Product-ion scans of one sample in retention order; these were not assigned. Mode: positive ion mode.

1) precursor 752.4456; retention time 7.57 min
89.060, 12
103.076, 100
133.086, 7
147.047, 11
147.101, 29
207.087, 6
221.084, 6
239.095, 33
240.095, 7
752.445, 8

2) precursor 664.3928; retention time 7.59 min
89.060, 8
103.076, 100
104.079, 5
147.047, 12
147.101, 24
207.086, 6
239.095, 25
240.095, 5
251.112, 5
664.394, 7

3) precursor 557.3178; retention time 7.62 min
89.060, 7
95.016, 9
103.076, 100
104.079, 5
147.047, 17
147.101, 13
167.055, 5
181.071, 9
191.073, 5
207.087, 5

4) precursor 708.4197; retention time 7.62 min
89.060, 9
103.076, 100
133.086, 6
147.047, 12
147.101, 28
207.087, 6
239.095, 28
240.095, 6
251.112, 6
708.419, 8

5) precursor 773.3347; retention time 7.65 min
89.060, 5
95.017, 3
103.076, 32
133.086, 3
147.101, 6
301.065, 4
302.065, 4
303.062, 5
344.976, 3
773.339, 100

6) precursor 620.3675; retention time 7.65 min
89.060, 6
103.076, 100
104.079, 5
147.047, 11
147.101, 28
181.071, 6
207.086, 10
239.095, 21
251.112, 10
620.366, 7

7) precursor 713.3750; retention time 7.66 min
89.060, 10
95.016, 4
103.076, 62
104.079, 4
133.086, 5
147.047, 6
147.101, 15
225.042, 3
359.027, 4
713.374, 100

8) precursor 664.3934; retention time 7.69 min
89.060, 8
103.076, 100
104.079, 5
147.047, 12
147.101, 21
207.086, 6
221.084, 5
239.095, 27
240.095, 6
664.392, 6

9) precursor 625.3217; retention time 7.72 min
89.060, 3
91.058, 1
95.016, 1
103.076, 14
133.086, 2
147.047, 2
147.101, 3
225.042, 1
359.028, 2
625.322, 100

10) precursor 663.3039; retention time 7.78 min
89.060, 14
103.076, 71
133.086, 8
147.047, 6
147.101, 19
239.095, 31
283.029, 6
299.061, 100
300.062, 30
301.059, 10

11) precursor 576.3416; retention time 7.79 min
89.060, 4
103.076, 100
104.079, 5
147.101, 25
181.071, 9
207.086, 14
239.095, 20
240.095, 4
251.112, 10
576.340, 4

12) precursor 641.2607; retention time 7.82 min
89.060, 3
95.017, 1
103.076, 12
133.086, 2
147.047, 2
147.103, 2
301.059, 2
302.059, 2
303.056, 3
641.262, 100

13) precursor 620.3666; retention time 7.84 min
89.060, 20
103.076, 100
133.086, 11
147.101, 25
221.084, 11
239.095, 57
240.095, 13
299.061, 61
300.062, 53
301.059, 37

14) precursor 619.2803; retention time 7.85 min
89.060, 12
103.076, 62
147.101, 15
221.084, 7
239.095, 33
281.050, 7
283.029, 7
299.061, 100
300.062, 31
301.059, 12

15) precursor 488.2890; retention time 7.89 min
103.076, 100
104.079, 6
147.101, 26
163.060, 3
181.071, 10
207.086, 10
239.095, 11
240.095, 3
251.113, 15
252.114, 3

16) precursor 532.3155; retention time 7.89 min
89.060, 7
103.076, 100
104.079, 5
133.086, 4
147.101, 33
181.071, 11
207.087, 22
239.095, 15
251.113, 8
309.278, 7

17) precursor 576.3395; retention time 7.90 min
89.060, 23
103.076, 100
133.086, 14
147.101, 23
239.095, 56
240.095, 14
299.061, 53
300.062, 54
301.059, 38
309.278, 25

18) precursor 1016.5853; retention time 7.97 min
89.061, 5
91.058, 5
103.076, 100
104.080, 5
147.047, 7
147.101, 23
207.087, 5
225.043, 13
227.025, 4
311.097, 9

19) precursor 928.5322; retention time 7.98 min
89.060, 2
103.076, 100
104.079, 5
147.047, 4
147.101, 27
163.060, 2
181.071, 8
207.086, 10
225.043, 7
251.112, 7

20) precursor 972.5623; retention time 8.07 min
89.060, 7
91.058, 5
95.016, 4
103.076, 100
104.079, 4
147.049, 7
147.101, 19
225.043, 12
227.022, 4
311.097, 9

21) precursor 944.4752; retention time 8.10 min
89.060, 7
91.059, 12
103.076, 100
107.053, 12
147.101, 21
285.009, 7
359.028, 9
371.064, 49
372.065, 19
373.069, 6

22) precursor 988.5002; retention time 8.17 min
89.060, 7
91.059, 12
95.017, 6
103.076, 100
107.053, 8
147.101, 21
285.010, 6
359.028, 8
371.064, 46
372.065, 16

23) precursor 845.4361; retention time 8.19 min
89.060, 9
95.016, 6
103.076, 67
104.079, 4
133.086, 5
147.047, 5
147.101, 14
155.070, 3
225.043, 3
845.434, 100

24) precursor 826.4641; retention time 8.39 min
89.060, 10
103.076, 100
104.079, 5
133.086, 5
147.047, 11
147.101, 28
225.043, 33
226.043, 7
227.022, 5
237.079, 5

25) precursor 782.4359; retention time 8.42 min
89.060, 9
91.058, 5
103.076, 100
147.047, 11
147.101, 25
225.042, 29
226.043, 6
227.021, 5
237.079, 6
782.437, 5

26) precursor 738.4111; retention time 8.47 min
89.060, 7
103.076, 100
104.079, 5
147.047, 11
147.101, 22
225.043, 27
226.043, 5
227.022, 4
237.079, 8
738.410, 5

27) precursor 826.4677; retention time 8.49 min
89.060, 12
91.058, 11
103.076, 100
104.079, 5
133.086, 7
147.047, 10
147.101, 27
225.043, 30
226.043, 6
355.069, 6

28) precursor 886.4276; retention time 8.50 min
89.060, 15
91.058, 36
103.076, 100
147.101, 25
285.009, 36
309.278, 20
355.069, 69
356.070, 23
357.068, 9
373.080, 10

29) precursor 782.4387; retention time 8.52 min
89.060, 9
91.058, 6
103.076, 100
147.047, 11
147.101, 24
225.043, 29
226.043, 5
227.022, 5
237.079, 6
782.437, 5

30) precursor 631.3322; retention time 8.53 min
89.060, 8
91.058, 5
95.016, 7
103.076, 100
104.079, 5
147.047, 13
147.101, 18
225.042, 7
237.079, 17
249.079, 6

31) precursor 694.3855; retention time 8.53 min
89.060, 5
91.058, 4
103.076, 100
104.079, 5
147.047, 10
147.101, 25
225.043, 26
226.043, 5
237.079, 11
255.089, 4

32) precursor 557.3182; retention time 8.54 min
89.060, 8
95.016, 10
103.076, 100
147.047, 17
147.101, 14
167.055, 4
181.071, 6
191.073, 5
207.087, 5
299.061, 18

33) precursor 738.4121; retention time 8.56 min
89.060, 6
103.076, 100
104.079, 5
147.047, 12
147.101, 23
191.073, 5
225.043, 28
226.043, 6
237.079, 8
738.411, 4

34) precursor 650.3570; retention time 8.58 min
89.060, 6
91.058, 5
103.076, 100
104.079, 5
147.047, 5
147.101, 23
181.071, 4
207.086, 6
225.043, 19
237.079, 12

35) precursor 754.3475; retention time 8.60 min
91.058, 50
103.076, 56
147.101, 15
268.978, 10
285.009, 54
286.009, 13
355.069, 100
356.070, 39
357.068, 14
373.080, 16

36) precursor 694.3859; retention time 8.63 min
89.060, 5
91.058, 5
103.076, 100
104.079, 5
147.047, 10
147.101, 28
225.043, 23
237.079, 11
255.090, 6
694.384, 5

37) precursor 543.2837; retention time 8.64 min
103.076, 100
104.079, 5
147.047, 5
147.101, 12
223.063, 5
225.043, 9
237.079, 35
238.080, 8
249.079, 7
255.089, 5

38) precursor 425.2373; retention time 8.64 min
87.044, 4
103.076, 100
104.079, 5
147.101, 11
163.063, 8
167.055, 10
169.035, 4
181.071, 27
207.087, 16
225.043, 6

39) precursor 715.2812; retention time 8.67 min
89.060, 7
91.058, 5
95.016, 7
103.076, 58
104.079, 3
133.086, 5
147.047, 7
147.101, 12
299.062, 4
715.280, 100

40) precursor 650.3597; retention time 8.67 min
103.076, 100
104.079, 5
147.101, 23
181.071, 4
207.086, 7
225.043, 19
237.079, 14
251.112, 4
255.089, 6
281.105, 5

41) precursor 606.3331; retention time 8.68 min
103.076, 100
104.079, 5
147.101, 32
181.071, 6
207.087, 10
225.043, 18
237.079, 19
238.079, 4
255.089, 7
281.105, 6

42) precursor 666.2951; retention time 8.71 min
91.058, 47
103.076, 47
147.101, 12
285.009, 44
309.278, 62
310.282, 14
355.069, 100
356.070, 37
357.067, 16
373.080, 15

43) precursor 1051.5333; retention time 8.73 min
87.046, 2
89.061, 6
95.016, 4
103.076, 66
104.079, 5
133.088, 3
147.047, 4
147.102, 16
299.066, 3
1051.532, 100

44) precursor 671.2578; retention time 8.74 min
89.060, 5
91.058, 3
95.016, 4
103.076, 34
104.080, 2
133.088, 2
147.047, 4
147.104, 7
225.046, 2
671.254, 100

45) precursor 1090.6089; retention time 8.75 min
89.060, 5
103.076, 100
104.080, 4
147.047, 6
147.101, 24
181.071, 4
207.087, 4
225.043, 5
237.079, 5
299.062, 17

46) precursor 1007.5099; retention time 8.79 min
89.060, 7
95.016, 4
103.076, 62
104.079, 5
117.091, 2
133.086, 4
147.047, 5
147.101, 13
299.061, 3
1007.506, 100

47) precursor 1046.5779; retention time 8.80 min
89.060, 4
103.076, 100
104.079, 4
147.047, 5
147.101, 23
181.071, 4
207.086, 4
225.043, 4
237.079, 5
299.061, 14

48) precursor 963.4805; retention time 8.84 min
89.060, 7
91.057, 2
95.016, 4
103.076, 60
104.079, 4
133.086, 3
147.047, 4
147.101, 13
225.042, 3
963.479, 100

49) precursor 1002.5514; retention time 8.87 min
89.060, 4
103.076, 100
104.079, 4
147.047, 5
147.101, 22
167.055, 4
181.071, 4
225.043, 4
237.079, 5
299.061, 14

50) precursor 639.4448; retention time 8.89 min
103.076, 12
147.101, 2
359.204, 100
360.207, 20
639.444, 13

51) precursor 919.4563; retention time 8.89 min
87.045, 3
89.060, 8
95.016, 5
103.076, 72
104.079, 5
133.086, 4
147.047, 6
147.101, 14
225.042, 4
919.453, 100

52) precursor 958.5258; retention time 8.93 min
89.060, 5
103.076, 100
104.079, 5
147.047, 5
147.101, 22
181.071, 5
225.043, 5
237.079, 5
299.061, 14
300.062, 4

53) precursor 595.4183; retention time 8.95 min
103.076, 8
315.177, 100
316.181, 17
595.418, 17

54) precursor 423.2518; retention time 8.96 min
103.076, 49
158.995, 28
173.011, 51
174.990, 73
177.008, 44
189.006, 90
203.024, 32
359.209, 100
361.204, 28
377.219, 64

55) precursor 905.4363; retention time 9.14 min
87.044, 2
89.060, 6
95.016, 3
103.076, 47
104.079, 3
133.086, 3
147.047, 4
147.101, 10
623.361, 6
905.438, 100

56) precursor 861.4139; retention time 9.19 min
87.045, 2
89.060, 5
95.016, 3
103.076, 41
104.079, 3
133.086, 3
147.047, 4
147.101, 9
579.334, 4
861.412, 100

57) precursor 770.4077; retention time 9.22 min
89.060, 6
103.076, 100
104.079, 11
147.047, 7
147.101, 27
148.105, 4
167.055, 9
299.061, 5
300.062, 5
301.059, 5

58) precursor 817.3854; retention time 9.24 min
89.060, 4
95.016, 3
103.076, 38
104.079, 2
133.086, 2
147.047, 4
147.101, 8
225.042, 2
535.308, 5
817.387, 100

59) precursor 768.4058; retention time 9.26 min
103.076, 100
104.079, 5
147.047, 9
147.101, 24
149.045, 5
167.055, 12
225.043, 5
237.079, 6
299.061, 14
311.097, 5

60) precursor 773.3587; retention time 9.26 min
89.060, 2
95.016, 2
103.076, 26
104.079, 2
133.086, 2
147.047, 3
147.101, 6
491.282, 8
492.286, 2
773.360, 100

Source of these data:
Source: Homo sapiens
Mass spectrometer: Q Exactive
Preparation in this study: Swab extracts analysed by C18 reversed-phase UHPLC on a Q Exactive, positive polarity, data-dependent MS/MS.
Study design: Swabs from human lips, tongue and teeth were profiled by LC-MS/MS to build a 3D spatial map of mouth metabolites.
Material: mouth swab
Method: C18 RP-UHPLC, Q Exactive, positive mode
Title: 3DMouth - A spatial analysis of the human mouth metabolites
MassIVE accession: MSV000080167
